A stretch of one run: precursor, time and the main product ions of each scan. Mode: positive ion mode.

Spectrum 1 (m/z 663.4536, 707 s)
57.071 (I=23) 74.097 (I=4) 303.332 (I=6) 327.078 (I=40)
383.141 (I=48) 439.203 (I=61) 495.266 (I=100) 551.328 (I=38)
607.388 (I=9)

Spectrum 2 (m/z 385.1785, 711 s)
51.968 (I=6) 74.097 (I=13) 89.904 (I=8) 134.116 (I=7)
303.333 (I=8) 385.181 (I=100)

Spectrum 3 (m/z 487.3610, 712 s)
63.950 (I=3) 64.908 (I=4) 65.925 (I=3) 74.097 (I=15)
80.949 (I=7) 173.008 (I=4) 247.066 (I=3) 371.162 (I=11)
460.142 (I=4) 487.362 (I=100)

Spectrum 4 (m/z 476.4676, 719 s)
57.071 (I=6) 71.083 (I=5) 74.097 (I=100) 82.945 (I=9)
226.819 (I=5) 303.326 (I=23) 358.150 (I=17) 431.375 (I=5)

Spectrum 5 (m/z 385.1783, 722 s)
74.097 (I=8) 82.945 (I=11) 84.888 (I=7) 138.060 (I=7)
214.802 (I=7) 220.100 (I=7) 303.314 (I=14) 303.348 (I=9)
385.181 (I=100)

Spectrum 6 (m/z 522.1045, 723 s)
74.097 (I=11) 80.948 (I=21) 107.991 (I=6) 129.989 (I=10)
140.174 (I=6) 158.887 (I=6) 242.913 (I=6) 357.147 (I=100)
455.179 (I=6) 516.735 (I=7)

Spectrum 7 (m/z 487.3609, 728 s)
74.097 (I=13) 80.949 (I=5) 121.833 (I=4) 157.936 (I=4)
216.870 (I=9) 216.895 (I=21) 303.315 (I=8) 371.165 (I=11)
406.277 (I=4) 487.362 (I=100)

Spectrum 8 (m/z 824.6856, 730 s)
77.983 (I=5) 171.920 (I=5) 179.174 (I=5) 267.840 (I=5)
303.326 (I=7) 357.146 (I=19) 395.187 (I=5) 510.092 (I=5)
543.414 (I=100) 824.684 (I=97)

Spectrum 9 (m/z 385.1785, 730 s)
74.097 (I=21) 75.030 (I=7) 75.100 (I=8) 78.096 (I=6)
385.179 (I=100)

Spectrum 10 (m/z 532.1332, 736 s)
74.097 (I=8) 77.039 (I=4) 129.988 (I=7) 216.879 (I=29)
303.321 (I=9) 319.236 (I=4) 357.147 (I=100) 358.152 (I=4)

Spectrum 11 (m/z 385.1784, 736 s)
74.097 (I=17) 167.886 (I=8) 217.134 (I=23) 217.161 (I=41)
303.308 (I=10) 303.343 (I=17) 330.299 (I=10) 385.182 (I=100)

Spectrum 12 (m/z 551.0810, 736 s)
80.948 (I=11) 303.322 (I=7) 357.147 (I=100)

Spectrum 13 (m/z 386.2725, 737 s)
57.070 (I=19) 74.097 (I=100) 297.097 (I=5) 371.101 (I=6)

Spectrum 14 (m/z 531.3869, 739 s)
80.948 (I=10) 108.899 (I=5) 197.069 (I=4) 303.321 (I=4)
334.093 (I=4) 357.147 (I=35) 399.942 (I=4) 437.196 (I=5)
531.387 (I=100)

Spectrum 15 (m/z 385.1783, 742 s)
57.942 (I=6) 211.153 (I=7) 277.198 (I=7) 294.925 (I=6)
303.318 (I=17) 303.354 (I=10) 315.735 (I=8) 385.180 (I=100)

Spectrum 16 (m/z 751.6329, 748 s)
74.097 (I=2) 187.901 (I=2) 357.148 (I=2) 371.156 (I=1)
470.360 (I=15) 472.375 (I=13) 549.569 (I=1) 637.889 (I=1)
751.633 (I=100)

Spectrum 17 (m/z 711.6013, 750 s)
50.979 (I=3) 80.948 (I=5) 89.104 (I=3) 90.977 (I=5)
303.324 (I=6) 371.163 (I=15) 430.331 (I=29) 449.326 (I=4)
708.987 (I=5) 711.600 (I=100)

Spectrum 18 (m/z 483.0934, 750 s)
80.948 (I=17) 82.945 (I=8) 90.977 (I=6) 195.999 (I=5)
303.324 (I=18) 304.980 (I=5) 357.147 (I=100) 461.372 (I=5)

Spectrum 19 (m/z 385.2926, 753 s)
55.061 (I=5) 57.935 (I=5) 303.338 (I=9) 385.293 (I=100)

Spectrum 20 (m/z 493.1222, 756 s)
74.097 (I=6) 80.949 (I=4) 90.977 (I=5) 303.332 (I=12)
357.147 (I=100) 398.173 (I=7) 413.322 (I=18)

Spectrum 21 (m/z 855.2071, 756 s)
74.097 (I=3) 95.021 (I=3) 206.767 (I=3) 248.065 (I=3)
269.836 (I=3) 303.314 (I=4) 371.164 (I=11) 462.857 (I=3)
559.494 (I=3) 855.207 (I=100)

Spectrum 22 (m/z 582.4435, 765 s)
57.071 (I=7) 74.097 (I=100) 93.962 (I=6) 303.323 (I=12)

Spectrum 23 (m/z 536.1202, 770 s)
51.046 (I=5) 62.983 (I=7) 80.948 (I=16) 117.887 (I=6)
129.988 (I=11) 178.074 (I=6) 371.163 (I=100) 440.309 (I=6)

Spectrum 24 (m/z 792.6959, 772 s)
74.097 (I=2) 80.948 (I=3) 88.075 (I=4) 236.921 (I=2)
248.797 (I=2) 371.164 (I=2) 490.841 (I=2) 511.423 (I=22)
513.440 (I=27) 792.695 (I=100)

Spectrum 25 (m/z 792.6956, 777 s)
88.075 (I=5) 198.168 (I=1) 303.337 (I=2) 349.878 (I=1)
357.082 (I=2) 511.423 (I=30) 513.439 (I=29) 513.521 (I=2)
792.695 (I=100)

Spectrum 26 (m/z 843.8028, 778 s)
210.185 (I=100) 217.076 (I=11) 227.212 (I=23)

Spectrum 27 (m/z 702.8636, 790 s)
74.097 (I=9) 90.977 (I=67) 129.988 (I=15) 158.964 (I=59)
221.902 (I=12) 226.952 (I=100) 265.963 (I=8) 371.161 (I=59)
373.166 (I=14) 439.148 (I=11)

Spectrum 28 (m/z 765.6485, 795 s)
54.896 (I=4) 149.193 (I=4) 484.377 (I=14) 486.391 (I=16)
765.648 (I=100)

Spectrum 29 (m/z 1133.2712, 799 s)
91.058 (I=16) 167.055 (I=15) 225.042 (I=13) 241.092 (I=11)
287.008 (I=10) 299.061 (I=14) 301.058 (I=11) 303.316 (I=13)
371.162 (I=12) 1133.269 (I=100)

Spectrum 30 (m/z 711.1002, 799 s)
90.977 (I=7) 156.175 (I=7) 217.265 (I=14) 371.163 (I=100)
439.149 (I=15)

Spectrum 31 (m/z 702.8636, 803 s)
90.977 (I=78) 129.988 (I=19) 158.964 (I=63) 193.077 (I=6)
216.944 (I=42) 226.929 (I=10) 226.952 (I=100) 303.306 (I=8)
303.339 (I=10) 371.163 (I=55)

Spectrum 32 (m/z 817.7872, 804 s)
182.154 (I=100) 199.181 (I=51) 371.162 (I=15) 446.395 (I=10)
463.429 (I=12)

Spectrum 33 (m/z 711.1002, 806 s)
90.977 (I=9) 216.792 (I=9) 216.818 (I=20) 303.323 (I=7)
371.112 (I=7) 371.163 (I=100) 439.148 (I=22) 509.876 (I=4)

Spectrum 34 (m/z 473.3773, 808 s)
57.071 (I=9) 74.097 (I=100) 303.317 (I=9) 303.349 (I=7)

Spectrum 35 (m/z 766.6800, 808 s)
59.065 (I=3) 81.004 (I=3) 181.057 (I=3) 181.794 (I=4)
211.204 (I=3) 293.693 (I=3) 311.127 (I=11) 329.208 (I=3)
485.407 (I=61) 766.679 (I=100)

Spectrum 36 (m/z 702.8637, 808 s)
80.949 (I=5) 89.060 (I=6) 90.977 (I=71) 129.988 (I=15)
158.964 (I=67) 226.952 (I=100) 303.325 (I=9) 362.922 (I=6)
371.164 (I=36) 373.159 (I=8)

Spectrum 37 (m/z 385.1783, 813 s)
113.072 (I=8) 191.161 (I=8) 266.823 (I=10) 303.322 (I=18)
341.963 (I=10) 385.179 (I=100)

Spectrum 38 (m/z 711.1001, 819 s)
90.977 (I=10) 217.224 (I=20) 303.338 (I=7) 371.163 (I=100)
412.186 (I=4) 439.149 (I=19)

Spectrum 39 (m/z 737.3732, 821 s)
74.097 (I=31) 79.061 (I=2) 81.928 (I=4) 146.063 (I=3)
162.904 (I=3) 504.400 (I=3) 617.421 (I=26) 737.373 (I=100)

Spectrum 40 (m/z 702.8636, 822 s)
90.977 (I=75) 129.987 (I=15) 158.964 (I=65) 217.897 (I=19)
226.951 (I=100) 265.963 (I=6) 303.327 (I=8) 371.163 (I=39)

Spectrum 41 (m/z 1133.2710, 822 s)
91.058 (I=14) 167.056 (I=12) 225.042 (I=10) 227.040 (I=7)
239.095 (I=14) 299.063 (I=13) 300.061 (I=7) 301.062 (I=10)
371.162 (I=8) 1133.272 (I=100)

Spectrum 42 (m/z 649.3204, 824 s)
217.260 (I=9) 232.746 (I=5) 294.789 (I=4) 303.326 (I=9)
432.849 (I=4) 470.362 (I=5) 529.371 (I=19) 649.318 (I=100)

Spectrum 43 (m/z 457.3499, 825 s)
67.897 (I=57) 74.097 (I=100) 135.178 (I=48) 169.190 (I=45)
184.889 (I=56) 303.142 (I=52)

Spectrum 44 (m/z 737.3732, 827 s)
74.097 (I=13) 81.929 (I=5) 108.052 (I=3) 617.424 (I=23)
737.373 (I=100)

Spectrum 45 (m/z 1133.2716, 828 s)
91.058 (I=11) 125.916 (I=5) 167.057 (I=7) 217.887 (I=15)
226.044 (I=5) 239.096 (I=10) 299.062 (I=6) 300.061 (I=6)
301.061 (I=6) 1133.272 (I=100)

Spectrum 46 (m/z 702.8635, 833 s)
90.977 (I=75) 129.988 (I=12) 158.964 (I=62) 216.843 (I=25)
226.951 (I=100) 226.976 (I=6) 303.322 (I=8) 355.152 (I=10)
371.163 (I=38) 439.149 (I=10)

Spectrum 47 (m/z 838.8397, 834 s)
80.948 (I=8) 90.977 (I=51) 129.988 (I=20) 158.965 (I=55)
226.951 (I=100) 255.931 (I=6) 265.962 (I=9) 303.336 (I=7)
362.926 (I=12) 371.163 (I=30)

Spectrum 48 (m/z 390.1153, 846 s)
267.000 (I=5) 269.012 (I=5) 283.031 (I=100) 285.011 (I=7)
285.046 (I=65) 301.041 (I=5) 303.332 (I=5)

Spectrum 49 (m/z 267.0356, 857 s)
73.047 (I=99) 91.058 (I=100) 227.022 (I=11) 229.002 (I=37)
247.013 (I=7) 248.990 (I=5) 251.004 (I=8) 252.983 (I=26)
265.020 (I=24) 267.035 (I=20)

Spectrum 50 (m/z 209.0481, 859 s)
111.067 (I=33) 125.082 (I=100) 209.048 (I=76)

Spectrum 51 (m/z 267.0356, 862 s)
73.047 (I=100) 91.058 (I=90) 211.027 (I=5) 225.043 (I=6)
227.023 (I=9) 229.002 (I=39) 251.004 (I=9) 252.984 (I=30)
265.020 (I=21) 267.035 (I=21)

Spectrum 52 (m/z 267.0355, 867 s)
73.047 (I=100) 91.058 (I=86) 225.042 (I=8) 227.022 (I=10)
229.002 (I=35) 247.013 (I=5) 251.004 (I=8) 252.983 (I=27)
265.020 (I=22) 267.035 (I=20)

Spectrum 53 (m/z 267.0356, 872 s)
73.047 (I=100) 91.058 (I=96) 211.027 (I=7) 227.023 (I=12)
229.002 (I=37) 247.012 (I=8) 251.004 (I=8) 252.983 (I=26)
265.020 (I=23) 267.035 (I=23)

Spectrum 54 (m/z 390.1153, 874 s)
73.047 (I=4) 267.000 (I=11) 267.033 (I=5) 269.012 (I=7)
283.030 (I=100) 285.046 (I=58) 301.041 (I=5)

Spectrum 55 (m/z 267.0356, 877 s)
73.047 (I=100) 91.058 (I=94) 211.027 (I=7) 225.042 (I=6)
227.022 (I=10) 229.001 (I=35) 251.004 (I=8) 252.984 (I=27)
265.020 (I=21) 267.035 (I=23)

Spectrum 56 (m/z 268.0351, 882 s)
73.047 (I=100) 74.047 (I=30) 74.051 (I=15) 91.058 (I=91)
92.057 (I=22) 229.001 (I=12) 230.002 (I=30) 253.983 (I=34)
266.021 (I=32) 268.036 (I=27)

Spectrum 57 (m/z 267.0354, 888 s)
73.047 (I=100) 91.058 (I=90) 211.027 (I=6) 225.042 (I=5)
227.022 (I=12) 229.002 (I=38) 251.005 (I=7) 252.984 (I=27)
265.020 (I=21) 267.035 (I=22)

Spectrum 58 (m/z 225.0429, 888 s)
56.635 (I=3) 62.116 (I=3) 91.225 (I=3) 98.736 (I=3)
110.453 (I=3) 157.197 (I=3) 209.596 (I=3) 218.206 (I=16)
225.043 (I=100)

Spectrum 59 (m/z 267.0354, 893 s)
73.047 (I=100) 91.058 (I=92) 227.022 (I=12) 229.002 (I=38)
247.013 (I=6) 248.988 (I=6) 251.004 (I=7) 252.983 (I=26)
265.020 (I=21) 267.035 (I=21)

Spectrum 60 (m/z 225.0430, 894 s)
91.057 (I=2) 143.077 (I=3) 146.987 (I=2) 218.219 (I=12)
225.043 (I=100)

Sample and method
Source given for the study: environmental samples
Acquired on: Q Exactive HF
Preparation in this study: Seawater DOM solid-phase extracted on PPL cartridges; LC-MS/MS in positive mode on a Q Exactive HF.
Sample: extract: PPL solid-phase extraction; method: LC-MS/MS positive mode, Q Exactive HF; setting: incubation experiment E2; material: seawater dissolved organic matter
Data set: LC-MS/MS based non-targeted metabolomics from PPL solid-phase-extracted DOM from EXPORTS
